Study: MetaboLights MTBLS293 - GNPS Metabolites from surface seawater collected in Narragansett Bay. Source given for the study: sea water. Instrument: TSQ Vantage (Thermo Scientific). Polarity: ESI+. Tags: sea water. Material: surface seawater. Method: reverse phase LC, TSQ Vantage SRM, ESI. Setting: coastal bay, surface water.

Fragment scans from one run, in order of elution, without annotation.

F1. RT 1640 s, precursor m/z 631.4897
large [20-100%]: m/z 631.499 613.145 375.297 319.237
small [0-20%]: m/z 614.521 603.172 600.172 590.199 586.806 573.299 572.339 570.936 562.883 549.660 519.047 511.016 462.942 355.191

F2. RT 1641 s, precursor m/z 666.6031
large [20-100%]: m/z 650.497 649.366 607.380 599.051 531.110
small [0-20%]: m/z 649.951 635.537 631.157 618.418 609.070 608.335 580.882 553.788 547.275 506.258 489.480 419.353 411.206

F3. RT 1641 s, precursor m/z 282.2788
large [20-100%]: m/z 265.190 247.175
small [0-20%]: m/z 226.165 212.198 198.194 191.110 184.145 177.187 170.048 163.038 156.037 151.050 149.034 137.053 135.043 121.105 108.927 94.951

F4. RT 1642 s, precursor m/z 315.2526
large [20-100%]: m/z 241.051
small [0-20%]: m/z 297.299 258.999 185.037

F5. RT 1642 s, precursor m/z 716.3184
large [20-100%]: m/z 698.294 697.529 667.422 657.979 656.513 647.385 642.549 639.228 634.491 578.943 575.478 562.401 543.490 521.548 492.019 460.503 389.242 315.157

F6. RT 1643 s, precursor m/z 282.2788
large [20-100%]: m/z 266.204 265.204 248.192 247.180
small [0-20%]: m/z 198.180 192.246 178.071 177.059 164.089 163.091 156.187 149.114 141.969 137.000 135.040 111.000 108.948 96.979

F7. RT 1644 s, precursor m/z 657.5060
large [20-100%]: m/z 639.322 599.236 375.285 319.260
small [0-20%]: m/z 612.977 604.943 597.334 593.404 559.318 539.109 533.777 520.872 496.037 489.084 484.926 376.299 371.247 285.166

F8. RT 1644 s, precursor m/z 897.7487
large [20-100%]: m/z 641.518 615.320 613.466 321.226 319.261
small [0-20%]: m/z 880.607 862.125 854.626 791.191 762.882 694.567 642.464 640.314 639.729 616.126 614.555 599.414 581.483

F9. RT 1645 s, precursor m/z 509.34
large [20-100%]: m/z 509.336 491.292 463.430 449.370 253.036 197.101
small [0-20%]: m/z 490.507 465.501 422.389 419.310 406.070 363.240 353.276 349.088 348.210 347.033 328.092 313.362

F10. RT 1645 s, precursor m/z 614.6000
large [20-100%]: m/z 307.282
small [0-20%]: m/z 597.360 596.749 596.009 532.256 410.676 360.778 317.132 308.371

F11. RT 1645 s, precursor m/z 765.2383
large [20-100%]: m/z 705.341 645.302
small [0-20%]: m/z 747.330 737.454 704.325 696.792 627.375 585.283 543.320 501.172 483.267

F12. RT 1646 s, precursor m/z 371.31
large [20-100%]: m/z 259.051 240.910 146.926 128.892
small [0-20%]: m/z 357.184 354.403 353.179 336.350 329.120 325.988 312.300 311.183 303.232 300.358 290.233 228.155 220.032 110.889

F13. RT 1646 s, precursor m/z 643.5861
large [20-100%]: m/z 643.594 634.635 626.496 625.939 625.160 616.351 601.128 586.373 583.403 574.488 562.295 543.191 506.839 483.227 421.226 365.277 345.279 313.089

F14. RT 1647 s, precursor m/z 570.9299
large [20-100%]: m/z 316.904
small [0-20%]: m/z 553.230 552.299 534.475 529.221 524.106 517.049 501.236 489.244 446.144 445.227 443.271 437.299 434.894 357.959 290.306 227.150 167.212

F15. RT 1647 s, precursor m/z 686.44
large [20-100%]: m/z 668.932 668.269 667.414 650.043 641.803 627.748 431.387 430.874 376.325 375.274
small [0-20%]: m/z 657.358 649.436 635.970 617.648 604.624 603.518 587.443 332.976

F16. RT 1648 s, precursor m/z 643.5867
large [20-100%]: m/z 627.255 626.294 614.153 608.797 599.300 598.200 591.405 580.260 555.356 533.037 527.114 503.474 501.143 464.922 459.099 439.225 364.299 285.166

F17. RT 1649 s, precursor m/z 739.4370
large [20-100%]: m/z 491.165 489.206
small [0-20%]: m/z 721.421 491.706

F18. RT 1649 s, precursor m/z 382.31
large [20-100%]: m/z 300.218
small [0-20%]: m/z 364.228 255.159 223.051 185.173 173.149 159.028 116.913

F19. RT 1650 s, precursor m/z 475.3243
large [20-100%]: m/z 458.360 457.273 432.328
small [0-20%]: m/z 456.330 433.341 431.470 415.182 414.284 293.287

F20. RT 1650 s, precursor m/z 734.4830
large [20-100%]: m/z 717.180 716.173 699.410 689.257 678.593 675.479 674.313 666.634 598.670 562.083 555.352 537.310 513.496 489.327 451.174 386.983 307.026 305.161

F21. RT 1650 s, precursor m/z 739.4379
large [20-100%]: m/z 492.233 491.297 490.258 489.207
small [0-20%]: m/z 722.191 679.281 578.538 577.042

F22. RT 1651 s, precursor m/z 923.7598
large [20-100%]: m/z 864.360 641.474 639.509
small [0-20%]: m/z 906.268 903.213 888.044 818.722 808.201 789.086 729.176 710.336 667.498 640.460 636.574 625.557 412.455 321.255 319.230

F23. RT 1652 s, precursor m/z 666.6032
large [20-100%]: m/z 649.032 648.191 631.334 622.269 607.333
small [0-20%]: m/z 620.986 620.331 608.513 606.477 547.942 543.168 530.765 504.159 469.390 430.398 369.167 357.226 351.427

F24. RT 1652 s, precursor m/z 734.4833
large [20-100%]: m/z 675.412
small [0-20%]: m/z 717.518 703.590 682.391 666.845 666.147 615.362 585.358 556.351 547.387 505.317 457.506 452.135 447.389 377.102 345.133 306.793 285.288

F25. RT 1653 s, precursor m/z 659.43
large [20-100%]: m/z 641.346 357.219 353.336 351.320 308.190
small [0-20%]: m/z 615.605 601.395 599.372 511.132 376.344 375.416 354.185 349.201 336.347 320.335 319.310 306.198 259.087

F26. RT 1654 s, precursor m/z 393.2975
large [20-100%]: m/z 281.064
small [0-20%]: m/z 375.045 371.058 352.918 351.940 337.231 334.867 334.335 333.144 311.234 287.011 283.159 260.978 255.926 245.100 225.855 149.083 131.092

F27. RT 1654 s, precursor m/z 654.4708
large [20-100%]: m/z 637.255 636.534 619.152 594.441 593.932 591.257 586.041 572.454 532.453 505.033 487.537 457.159 389.277 383.073 340.943 317.149 299.251 219.177

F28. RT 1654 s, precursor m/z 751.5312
large [20-100%]: m/z 691.451 497.302 495.296
small [0-20%]: m/z 733.528 732.409 719.460 715.649 690.734 682.640 676.487 631.239 615.146 614.551 565.318 523.356 469.446 343.378 271.096

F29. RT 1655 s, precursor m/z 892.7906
large [20-100%]: m/z 875.093 857.691 846.518 832.482 824.201 815.088 794.313 786.271 776.263 718.552 712.151 693.318 635.644 619.480 598.087 576.582 514.395 366.197

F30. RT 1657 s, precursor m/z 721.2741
large [20-100%]: m/z 661.552
small [0-20%]: m/z 703.403 702.670 684.773 663.259 660.977 660.349 652.641 601.434 584.495 583.091 575.487 561.238 547.373 541.301 533.389 505.488 419.159
